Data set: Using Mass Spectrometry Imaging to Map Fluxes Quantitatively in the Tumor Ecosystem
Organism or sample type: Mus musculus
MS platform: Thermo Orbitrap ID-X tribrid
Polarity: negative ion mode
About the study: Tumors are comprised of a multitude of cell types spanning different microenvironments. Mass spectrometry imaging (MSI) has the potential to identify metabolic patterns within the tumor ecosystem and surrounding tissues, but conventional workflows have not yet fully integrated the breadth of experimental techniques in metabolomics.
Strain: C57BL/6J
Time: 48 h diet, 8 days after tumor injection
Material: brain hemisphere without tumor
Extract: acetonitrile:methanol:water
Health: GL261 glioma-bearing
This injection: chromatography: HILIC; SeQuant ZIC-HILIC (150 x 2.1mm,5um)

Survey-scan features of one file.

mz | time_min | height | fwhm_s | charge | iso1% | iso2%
88.040 | 2.95 | 5.4e3 | 17 | - | - | -
258.921 | 2.95 | 3.4e3 | 31 | - | - | -
102.056 | 2.95 | 3.3e3 | 44 | - | - | -
93.047 | 2.95 | 2.2e3 | 9 | - | - | -
115.040 | 2.95 | 2.1e3 | 53 | - | - | -
96.970 | 2.95 | 2.1e3 | 11 | - | - | -
122.976 | 2.95 | 1.9e3 | 25 | - | - | -
91.040 | 2.98 | 2.0e4 | 13 | - | - | -
119.035 | 2.98 | 6.6e3 | 9 | - | - | -
438.322 | 2.98 | 5.4e3 | 9 | - | - | -
92.043 | 2.98 | 3.3e3 | 11 | - | - | -
130.087 | 2.98 | 3.3e3 | 18 | - | - | -
708.341 | 2.98 | 1.8e3 | 18 | - | - | -
71.014 | 3.01 | 8.7e3 | 26 | 1 | 9 | -
143.035 | 3.01 | 6.3e3 | 9 | - | - | -
87.009 | 3.01 | 5.7e3 | 24 | - | - | -
74.024 | 3.01 | 4.7e3 | 15 | - | - | -
79.030 | 3.01 | 3.5e3 | 11 | - | - | -
83.025 | 3.04 | 1.4e4 | 35 | - | - | -
113.026 | 3.04 | 1.2e4 | 7 | - | - | -
131.035 | 3.04 | 7.0e3 | 31 | - | - | -
130.931 | 3.04 | 5.1e3 | 27 | - | - | -
101.061 | 3.04 | 5.1e3 | 18 | - | - | -
100.986 | 3.04 | 3.3e3 | 24 | - | - | -
102.020 | 3.04 | 2.2e3 | 18 | - | - | -
820.563 | 3.04 | 2.1e3 | 61 | - | - | -
155.002 | 3.07 | 5.0e3 | 18 | - | - | -
127.076 | 3.07 | 4.9e3 | 9 | - | - | -
123.902 | 3.07 | 4.4e3 | 26 | - | - | -
375.081 | 3.07 | 2.8e3 | 11 | - | - | -
376.084 | 3.07 | 2.6e3 | 13 | - | - | -
369.061 | 3.11 | 1.6e4 | 11 | 1 | 10 | 4
219.015 | 3.11 | 1.3e4 | 65 | 1 | 11 | -
119.035 | 3.11 | 7.7e3 | 11 | - | - | -
328.045 | 3.11 | 6.9e3 | 24 | - | - | -
121.029 | 3.11 | 5.9e3 | 15 | - | - | -
189.077 | 3.11 | 5.8e3 | 9 | - | - | -
377.122 | 3.11 | 3.6e3 | 13 | - | - | -
377.087 | 3.11 | 3.5e3 | 11 | - | - | -
143.108 | 3.11 | 2.9e3 | 22 | - | - | -
333.062 | 3.11 | 2.9e3 | 18 | - | - | -
255.229 | 3.11 | 2.7e3 | 16 | - | - | -
99.045 | 3.11 | 2.7e3 | 18 | - | - | -
378.091 | 3.11 | 2.6e3 | 9 | - | - | -
376.118 | 3.11 | 2.3e3 | 7 | - | - | -
191.056 | 3.11 | 2.3e3 | 18 | - | - | -
294.179 | 3.11 | 2.0e3 | 18 | - | - | -
372.105 | 3.11 | 1.9e3 | 13 | - | - | -
374.077 | 3.11 | 1.9e3 | 11 | - | - | -
375.115 | 3.11 | 1.9e3 | 11 | - | - | -
143.035 | 3.14 | 1.5e4 | 9 | - | - | -
157.123 | 3.14 | 8.6e3 | 16 | 1 | 14 | -
140.986 | 3.14 | 6.7e3 | 42 | - | - | -
78.959 | 3.14 | 5.9e3 | 27 | - | - | -
265.044 | 3.14 | 3.7e3 | 13 | - | - | -
381.007 | 3.14 | 3.3e3 | 18 | - | - | -
138.041 | 3.14 | 2.6e3 | 7 | - | - | -
115.076 | 3.14 | 2.4e3 | 63 | - | - | -
333.109 | 3.14 | 2.2e3 | 16 | - | - | -
82.030 | 3.14 | 2.1e3 | 7 | - | - | -
154.087 | 3.14 | 2.1e3 | 16 | - | - | -
310.071 | 3.14 | 2.0e3 | 16 | - | - | -
221.155 | 3.14 | 1.8e3 | 29 | - | - | -
116.928 | 3.17 | 3.6e4 | 20 | - | - | -
126.905 | 3.17 | 2.3e4 | 20 | - | - | -
189.040 | 3.17 | 1.1e4 | 7 | - | - | -
438.323 | 3.17 | 7.9e3 | 46 | - | - | -
130.931 | 3.17 | 6.9e3 | 16 | - | - | -
148.052 | 3.17 | 5.9e3 | 9 | - | - | -
425.014 | 3.17 | 4.6e3 | 22 | - | - | -
93.019 | 3.17 | 4.0e3 | 18 | - | - | -
312.078 | 3.17 | 3.3e3 | 16 | - | - | -
87.003 | 3.17 | 3.1e3 | 16 | - | - | -
173.045 | 3.17 | 2.4e3 | 20 | - | - | -
492.149 | 3.17 | 2.3e3 | 13 | - | - | -
122.025 | 3.17 | 2.1e3 | 13 | - | - | -
790.541 | 3.17 | 2.0e3 | 26 | 1 | 44 | -
157.087 | 3.17 | 1.8e3 | 59 | - | - | -
309.068 | 3.17 | 1.7e3 | 15 | - | - | -
250.086 | 3.20 | 3.2e4 | 14 | - | - | -
249.083 | 3.20 | 2.5e4 | 16 | - | - | -
252.093 | 3.20 | 2.4e4 | 14 | - | - | -
248.079 | 3.20 | 1.9e4 | 16 | - | - | -
247.076 | 3.20 | 1.2e4 | 16 | - | - | -
146.046 | 3.20 | 1.1e4 | 9 | - | - | -
487.133 | 3.20 | 9.6e3 | 13 | 1 | 26 | 10
289.068 | 3.20 | 9.0e3 | 14 | - | - | -
246.073 | 3.20 | 8.2e3 | 14 | - | - | -
112.022 | 3.20 | 4.7e3 | 14 | - | - | -
494.156 | 3.20 | 4.5e3 | 11 | - | - | -
315.088 | 3.20 | 4.4e3 | 16 | - | - | -
313.082 | 3.20 | 4.3e3 | 16 | - | - | -
233.030 | 3.20 | 4.0e3 | 52 | - | - | -
722.354 | 3.20 | 4.0e3 | 9 | - | - | -
279.039 | 3.20 | 3.5e3 | 14 | - | - | -
493.153 | 3.20 | 3.3e3 | 13 | - | - | -
491.146 | 3.20 | 2.9e3 | 9 | - | - | -
178.051 | 3.20 | 2.9e3 | 27 | - | - | -
495.116 | 3.20 | 2.8e3 | 13 | - | - | -
139.044 | 3.20 | 2.7e3 | 11 | - | - | -
102.020 | 3.20 | 2.7e3 | 7 | - | - | -
105.044 | 3.20 | 2.5e3 | 22 | - | - | -
303.084 | 3.20 | 2.1e3 | 13 | - | - | -
187.042 | 3.20 | 2.1e3 | 14 | - | - | -
74.025 | 3.20 | 2.0e3 | 29 | - | - | -
241.217 | 3.20 | 2.0e3 | 42 | - | - | -
500.176 | 3.20 | 1.7e3 | 11 | - | - | -
112.012 | 3.20 | 1.7e3 | 15 | - | - | -
306.058 | 3.23 | 2.5e4 | 14 | 1 | 12 | -
75.962 | 3.23 | 1.7e4 | 117 | - | - | -
159.011 | 3.23 | 1.5e4 | 11 | - | - | -
171.064 | 3.23 | 1.3e4 | 11 | - | - | -
80.917 | 3.23 | 1.1e4 | 7 | - | - | -
104.043 | 3.23 | 1.1e4 | 18 | - | - | -
72.993 | 3.23 | 8.0e3 | 13 | - | - | -
110.025 | 3.23 | 7.3e3 | 16 | - | - | -
220.093 | 3.23 | 6.4e3 | 13 | - | - | -
322.114 | 3.23 | 6.1e3 | 16 | - | - | -
314.085 | 3.23 | 5.7e3 | 14 | - | - | -
495.160 | 3.23 | 5.3e3 | 11 | - | - | -
101.061 | 3.23 | 5.2e3 | 52 | - | - | -
114.936 | 3.23 | 5.2e3 | 37 | - | - | -
256.960 | 3.23 | 4.8e3 | 14 | - | - | -
415.136 | 3.23 | 4.2e3 | 9 | - | - | -
87.045 | 3.23 | 3.6e3 | 101 | - | - | -
495.119 | 3.23 | 3.2e3 | 13 | - | - | -
401.084 | 3.23 | 3.1e3 | 9 | - | - | -
154.999 | 3.23 | 3.0e3 | 11 | - | - | -
129.056 | 3.23 | 2.9e3 | 29 | - | - | -
496.161 | 3.23 | 2.8e3 | 14 | - | - | -
158.014 | 3.23 | 2.8e3 | 13 | - | - | -
73.029 | 3.23 | 2.7e3 | 27 | - | - | -
152.035 | 3.23 | 2.5e3 | 13 | - | - | -
327.064 | 3.23 | 2.3e3 | 11 | - | - | -
140.035 | 3.23 | 2.0e3 | 22 | - | - | -
501.179 | 3.23 | 1.8e3 | 9 | - | - | -
112.985 | 3.26 | 3.4e4 | 65 | - | - | -
189.040 | 3.26 | 2.2e4 | 7 | 1 | 12 | -
222.100 | 3.26 | 1.4e4 | 11 | - | - | -
223.103 | 3.26 | 1.3e4 | 15 | - | - | -
224.107 | 3.26 | 1.1e4 | 11 | - | - | -
225.110 | 3.26 | 1.1e4 | 15 | - | - | -
148.053 | 3.26 | 9.9e3 | 9 | - | - | -
157.013 | 3.26 | 7.2e3 | 9 | - | - | -
149.056 | 3.26 | 6.2e3 | 13 | - | - | -
121.029 | 3.26 | 5.9e3 | 9 | - | - | -
237.092 | 3.26 | 4.6e3 | 9 | - | - | -
723.021 | 3.26 | 4.6e3 | 14 | - | - | -
528.356 | 3.26 | 4.0e3 | 18 | 1 | 42 | -
708.683 | 3.26 | 3.8e3 | 11 | - | - | -
151.063 | 3.26 | 3.8e3 | 15 | - | - | -
456.324 | 3.26 | 3.5e3 | 44 | - | - | -
311.075 | 3.26 | 3.2e3 | 16 | - | - | -
200.056 | 3.26 | 2.9e3 | 14 | - | - | -
219.090 | 3.26 | 2.9e3 | 9 | - | - | -
82.030 | 3.26 | 2.7e3 | 13 | - | - | -
93.009 | 3.26 | 2.5e3 | 22 | - | - | -
138.019 | 3.26 | 2.4e3 | 42 | - | - | -
150.059 | 3.26 | 2.3e3 | 13 | - | - | -
502.991 | 3.26 | 2.3e3 | 16 | - | - | -
274.970 | 3.26 | 2.2e3 | 13 | - | - | -
417.079 | 3.26 | 2.2e3 | 22 | - | - | -
191.086 | 3.26 | 2.0e3 | 7 | - | - | -
363.093 | 3.26 | 2.0e3 | 15 | - | - | -
218.031 | 3.26 | 1.9e3 | 16 | - | - | -
385.121 | 3.26 | 1.9e3 | 7 | - | - | -
387.127 | 3.26 | 1.9e3 | 11 | - | - | -
723.691 | 3.26 | 1.8e3 | 13 | - | - | -
138.041 | 3.29 | 2.5e4 | 15 | - | - | -
93.001 | 3.29 | 2.2e4 | 62 | - | - | -
77.970 | 3.29 | 1.1e4 | 37 | - | - | -
139.045 | 3.29 | 8.2e3 | 13 | - | - | -
379.101 | 3.29 | 7.2e3 | 13 | 1 | 40 | -
221.097 | 3.29 | 7.2e3 | 15 | - | - | -
78.967 | 3.29 | 6.7e3 | 29 | - | - | -
136.028 | 3.29 | 6.1e3 | 13 | - | - | -
155.002 | 3.29 | 5.3e3 | 13 | - | - | -
117.929 | 3.29 | 3.8e3 | 46 | - | - | -
293.052 | 3.29 | 3.6e3 | 11 | - | - | -
227.202 | 3.29 | 3.5e3 | 87 | - | - | -
147.049 | 3.29 | 3.3e3 | 13 | - | - | -
245.078 | 3.29 | 3.2e3 | 15 | - | - | -
143.107 | 3.29 | 2.3e3 | 17 | - | - | -
140.048 | 3.29 | 2.2e3 | 11 | - | - | -
386.125 | 3.29 | 1.7e3 | 11 | - | - | -
95.980 | 3.32 | 3.0e4 | 20 | 1 | 15 | -
322.989 | 3.32 | 1.0e4 | 13 | - | - | -
147.030 | 3.32 | 7.9e3 | 15 | - | - | -
136.033 | 3.32 | 7.3e3 | 15 | - | - | -
88.040 | 3.32 | 5.0e3 | 20 | - | - | -
102.020 | 3.32 | 3.9e3 | 7 | - | - | -
190.082 | 3.32 | 3.4e3 | 7 | - | - | -
198.055 | 3.32 | 2.4e3 | 7 | - | - | -
331.015 | 3.32 | 2.1e3 | 9 | - | - | -
242.025 | 3.32 | 2.1e3 | 45 | - | - | -
91.031 | 3.35 | 2.5e4 | 13 | - | - | -
157.013 | 3.35 | 8.5e3 | 11 | 1 | 19 | -
324.987 | 3.35 | 8.4e3 | 13 | - | - | -
140.919 | 3.35 | 5.7e3 | 15 | - | - | -
167.851 | 3.35 | 3.6e3 | 15 | - | - | -
333.013 | 3.35 | 2.3e3 | 11 | - | - | -
346.119 | 3.35 | 2.1e3 | 13 | - | - | -
225.055 | 3.35 | 1.9e3 | 13 | - | - | -
344.035 | 3.38 | 7.4e3 | 31 | - | - | -
142.917 | 3.38 | 6.3e3 | 11 | - | - | -
165.019 | 3.38 | 4.8e3 | 20 | - | - | -
255.032 | 3.38 | 4.1e3 | 19 | - | - | -
256.370 | 3.38 | 2.6e3 | 28 | - | - | -
500.325 | 3.38 | 2.2e3 | 17 | - | - | -
278.964 | 3.38 | 1.7e3 | 11 | - | - | -
85.030 | 3.41 | 1.6e4 | 126 | - | - | -
270.946 | 3.41 | 1.5e4 | 13 | 1 | 9 | 100
192.089 | 3.41 | 1.1e4 | 11 | - | - | -
173.009 | 3.41 | 8.4e3 | 25 | - | - | -
193.092 | 3.41 | 7.2e3 | 11 | - | - | -
732.034 | 3.41 | 4.1e3 | 26 | - | - | -
169.850 | 3.41 | 3.9e3 | 15 | - | - | -
709.353 | 3.41 | 3.7e3 | 7 | - | - | -
98.025 | 3.41 | 2.8e3 | 11 | - | - | -
163.061 | 3.41 | 2.7e3 | 20 | - | - | -
252.884 | 3.41 | 2.6e3 | 15 | - | - | -
254.882 | 3.41 | 2.5e3 | 15 | - | - | -
252.936 | 3.41 | 2.5e3 | 13 | - | - | -
515.678 | 3.41 | 2.2e3 | 24 | - | - | -
254.933 | 3.41 | 2.0e3 | 13 | - | - | -
78.918 | 3.44 | 1.5e4 | 18 | - | - | -
191.086 | 3.44 | 8.9e3 | 13 | - | - | -
157.123 | 3.44 | 8.1e3 | 7 | - | - | -
164.071 | 3.44 | 7.7e3 | 7 | - | - | -
99.926 | 3.44 | 7.5e3 | 7 | - | - | -
92.022 | 3.44 | 7.2e3 | 22 | - | - | -
190.082 | 3.44 | 6.6e3 | 7 | - | - | -
130.931 | 3.44 | 6.5e3 | 7 | - | - | -
71.014 | 3.44 | 5.9e3 | 7 | - | - | -
78.967 | 3.44 | 4.9e3 | 7 | - | - | -
93.019 | 3.44 | 4.9e3 | 7 | - | - | -
145.014 | 3.44 | 4.3e3 | 9 | - | - | -
189.079 | 3.44 | 3.8e3 | 15 | - | - | -
102.056 | 3.44 | 3.5e3 | 29 | - | - | -
732.701 | 3.44 | 1.7e3 | 26 | - | - | -
254.698 | 3.47 | 1.1e4 | 30 | - | - | -
194.096 | 3.47 | 8.1e3 | 18 | - | - | -
87.009 | 3.47 | 6.1e3 | 17 | - | - | -
284.268 | 3.47 | 4.6e3 | 97 | - | - | -
231.088 | 3.47 | 4.2e3 | 19 | - | - | -
185.004 | 3.47 | 3.4e3 | 17 | - | - | -
452.339 | 3.47 | 2.6e3 | 24 | - | - | -
87.003 | 3.47 | 2.5e3 | 15 | - | - | -
136.054 | 3.47 | 2.1e3 | 7 | - | - | -
199.092 | 3.50 | 2.7e4 | 11 | - | - | -
91.021 | 3.50 | 2.4e4 | 22 | - | - | -
723.021 | 3.50 | 9.0e3 | 19 | - | - | -
166.052 | 3.50 | 6.2e3 | 48 | - | - | -
723.358 | 3.50 | 4.4e3 | 17 | 3 | 67 | -
112.984 | 3.50 | 4.0e3 | 63 | - | - | -
255.229 | 3.50 | 3.9e3 | 37 | - | - | -
75.962 | 3.50 | 3.7e3 | 55 | - | - | -
732.367 | 3.50 | 3.5e3 | 33 | - | - | -
245.097 | 3.50 | 2.5e3 | 15 | - | - | -
116.934 | 3.50 | 2.5e3 | 13 | - | - | -
439.326 | 3.50 | 2.1e3 | 24 | - | - | -
236.001 | 3.50 | 2.0e3 | 8 | - | - | -
168.050 | 3.50 | 1.9e3 | 13 | - | - | -
154.947 | 3.53 | 2.8e4 | 13 | - | - | -
165.075 | 3.53 | 6.3e3 | 8 | - | - | -
155.002 | 3.53 | 6.1e3 | 101 | - | - | -
193.072 | 3.53 | 5.0e3 | 17 | - | - | -
169.098 | 3.53 | 4.0e3 | 29 | - | - | -
155.947 | 3.53 | 2.8e3 | 32 | - | - | -
315.023 | 3.53 | 2.8e3 | 39 | - | - | -
426.271 | 3.53 | 2.7e3 | 22 | - | - | -
192.023 | 3.53 | 2.5e3 | 15 | - | - | -
174.955 | 3.53 | 2.1e3 | 30 | - | - | -
501.667 | 3.53 | 1.8e3 | 9 | - | - | -
91.031 | 3.56 | 2.5e4 | 7 | - | - | -
236.005 | 3.56 | 2.4e4 | 59 | - | - | -
96.977 | 3.56 | 2.1e4 | 46 | - | - | -
722.354 | 3.56 | 1.4e4 | 26 | 3 | 89 | -
190.036 | 3.56 | 7.7e3 | 22 | - | - | -
130.931 | 3.56 | 6.6e3 | 7 | - | - | -
121.029 | 3.56 | 5.5e3 | 133 | - | - | -
93.019 | 3.56 | 3.8e3 | 11 | - | - | -
99.020 | 3.56 | 3.4e3 | 69 | - | - | -
117.019 | 3.56 | 2.8e3 | 46 | - | - | -
79.030 | 3.56 | 2.4e3 | 15 | - | - | -
194.940 | 3.56 | 2.0e3 | 13 | - | - | -
103.022 | 3.56 | 1.9e3 | 29 | - | - | -
157.123 | 3.59 | 8.9e3 | 19 | 1 | 13 | -
709.014 | 3.59 | 5.9e3 | 19 | - | - | -
134.036 | 3.59 | 5.4e3 | 62 | - | - | -
102.020 | 3.59 | 5.1e3 | 26 | - | - | -
514.675 | 3.59 | 4.0e3 | 19 | 1 | 44 | 27
185.022 | 3.59 | 3.4e3 | 21 | - | - | -
149.045 | 3.59 | 3.3e3 | 17 | - | - | -
170.997 | 3.59 | 2.5e3 | 19 | - | - | -
219.051 | 3.59 | 2.0e3 | 24 | - | - | -
156.944 | 3.59 | 1.9e3 | 24 | - | - | -
147.045 | 3.63 | 5.9e3 | 11 | - | - | -
731.697 | 3.63 | 5.6e3 | 17 | - | - | -
100.986 | 3.63 | 4.6e3 | 20 | - | - | -
98.025 | 3.63 | 3.9e3 | 32 | - | - | -
132.929 | 3.63 | 3.1e3 | 66 | - | - | -
275.935 | 3.63 | 2.4e3 | 28 | - | - | -
155.046 | 3.63 | 2.4e3 | 9 | - | - | -
188.032 | 3.63 | 2.3e3 | 19 | - | - | -
197.958 | 3.63 | 1.8e3 | 28 | - | - | -
172.958 | 3.66 | 3.0e4 | 13 | - | - | -
77.970 | 3.66 | 8.6e3 | 47 | - | - | -
198.954 | 3.66 | 7.8e3 | 39 | - | - | -
95.979 | 3.66 | 4.9e3 | 21 | - | - | -
130.023 | 3.66 | 4.5e3 | 30 | - | - | -
338.037 | 3.66 | 3.8e3 | 11 | - | - | -
102.056 | 3.66 | 3.8e3 | 13 | - | - | -
96.970 | 3.66 | 2.9e3 | 28 | - | - | -
194.906 | 3.69 | 3.3e4 | 19 | - | - | -
111.009 | 3.69 | 2.0e4 | 53 | - | - | -
235.954 | 3.69 | 7.9e3 | 28 | - | - | -
117.929 | 3.69 | 6.6e3 | 15 | - | - | -
144.975 | 3.69 | 5.8e3 | 22 | - | - | -
173.496 | 3.69 | 5.2e3 | 24 | - | - | -
83.014 | 3.69 | 4.4e3 | 41 | - | - | -
258.921 | 3.69 | 3.9e3 | 39 | - | - | -
522.238 | 3.69 | 3.3e3 | 37 | 2 | 58 | -
114.934 | 3.69 | 3.2e3 | 26 | - | - | -
143.108 | 3.69 | 2.9e3 | 50 | - | - | -
414.876 | 3.69 | 2.7e3 | 26 | - | - | -
335.902 | 3.69 | 2.2e3 | 35 | - | - | -
337.898 | 3.69 | 2.1e3 | 34 | - | - | -
237.008 | 3.69 | 1.9e3 | 48 | - | - | -
96.977 | 3.72 | 2.3e4 | 11 | - | - | -
276.932 | 3.72 | 8.6e3 | 34 | - | - | -
722.354 | 3.72 | 8.4e3 | 11 | 3 | 107 | -
254.011 | 3.72 | 7.5e3 | 22 | - | - | -
149.045 | 3.72 | 7.1e3 | 9 | - | - | -
130.931 | 3.72 | 6.8e3 | 17 | - | - | -
116.934 | 3.72 | 2.8e3 | 22 | - | - | -
103.022 | 3.72 | 2.3e3 | 7 | - | - | -
74.025 | 3.72 | 2.0e3 | 63 | - | - | -
172.958 | 3.75 | 2.9e4 | 11 | - | - | -
173.009 | 3.75 | 2.0e4 | 24 | - | - | -
151.026 | 3.75 | 7.9e3 | 7 | - | - | -
123.902 | 3.75 | 6.7e3 | 30 | - | - | -
78.967 | 3.75 | 6.2e3 | 41 | - | - | -
173.957 | 3.75 | 3.2e3 | 30 | - | - | -
89.941 | 3.75 | 2.1e3 | 46 | - | - | -
396.865 | 3.75 | 1.9e3 | 26 | - | - | -
99.926 | 3.78 | 1.5e4 | 37 | - | - | -
410.291 | 3.78 | 1.1e4 | 28 | 1 | 26 | -
336.899 | 3.78 | 9.1e3 | 32 | - | - | -
272.883 | 3.78 | 8.9e3 | 22 | - | - | -
237.125 | 3.78 | 8.8e3 | 90 | - | - | -
134.036 | 3.78 | 7.1e3 | 11 | - | - | -
260.036 | 3.78 | 6.9e3 | 30 | - | - | -
195.906 | 3.78 | 6.9e3 | 21 | - | - | -
105.019 | 3.78 | 6.7e3 | 7 | - | - | -
144.975 | 3.78 | 5.0e3 | 11 | - | - | -
155.046 | 3.78 | 4.4e3 | 17 | - | - | -
253.032 | 3.78 | 4.4e3 | 26 | - | - | -
194.940 | 3.78 | 3.0e3 | 15 | - | - | -
292.892 | 3.78 | 2.5e3 | 21 | - | - | -
153.032 | 3.78 | 2.4e3 | 6 | - | - | -
474.843 | 3.78 | 2.1e3 | 28 | - | - | -
118.927 | 3.78 | 2.1e3 | 24 | - | - | -
347.026 | 3.78 | 1.9e3 | 21 | - | - | -
257.026 | 3.78 | 1.9e3 | 35 | - | - | -
283.264 | 3.81 | 2.8e4 | 199 | - | - | -
99.009 | 3.81 | 2.7e4 | 52 | - | - | -
78.959 | 3.81 | 2.3e4 | 26 | - | - | -
145.014 | 3.81 | 1.5e4 | 22 | 1 | 6 | -
293.176 | 3.81 | 1.0e4 | 90 | - | - | -
256.236 | 3.81 | 7.6e3 | 175 | - | - | -
152.029 | 3.81 | 6.4e3 | 7 | - | - | -
88.040 | 3.81 | 6.2e3 | 26 | - | - | -
114.936 | 3.81 | 5.5e3 | 24 | - | - | -
130.023 | 3.81 | 4.4e3 | 11 | - | - | -
424.307 | 3.81 | 4.3e3 | 30 | - | - | -
372.971 | 3.81 | 3.8e3 | 32 | - | - | -
199.170 | 3.81 | 3.0e3 | 134 | - | - | -
253.218 | 3.81 | 2.8e3 | 166 | - | - | -
197.040 | 3.81 | 2.7e3 | 61 | - | - | -
116.025 | 3.81 | 2.5e3 | 35 | - | - | -
365.036 | 3.81 | 2.1e3 | 21 | - | - | -
273.883 | 3.81 | 2.0e3 | 19 | - | - | -
294.993 | 3.81 | 1.7e3 | 15 | - | - | -
709.350 | 3.84 | 2.2e4 | 15 | - | - | -
717.692 | 3.84 | 1.2e4 | 7 | 3 | 151 | -
718.026 | 3.84 | 1.1e4 | 9 | 3 | 86 | -
709.684 | 3.84 | 9.6e3 | 15 | - | - | -
708.009 | 3.84 | 6.6e3 | 22 | - | - | -
156.006 | 3.87 | 1.1e4 | 9 | - | - | -
130.087 | 3.87 | 8.6e3 | 24 | - | - | -
108.020 | 3.87 | 8.3e3 | 7 | - | - | -
92.022 | 3.87 | 6.0e3 | 15 | - | - | -
718.692 | 3.87 | 3.7e3 | 30 | - | - | -
625.040 | 3.87 | 3.0e3 | 11 | 2 | 70 | -
214.022 | 3.87 | 2.5e3 | 9 | - | - | -
717.039 | 3.87 | 2.0e3 | 13 | 3 | 135 | -
117.056 | 3.87 | 1.9e3 | 131 | - | - | -
191.020 | 3.91 | 3.0e4 | 7 | - | - | -
91.031 | 3.91 | 1.7e4 | 29 | - | - | -
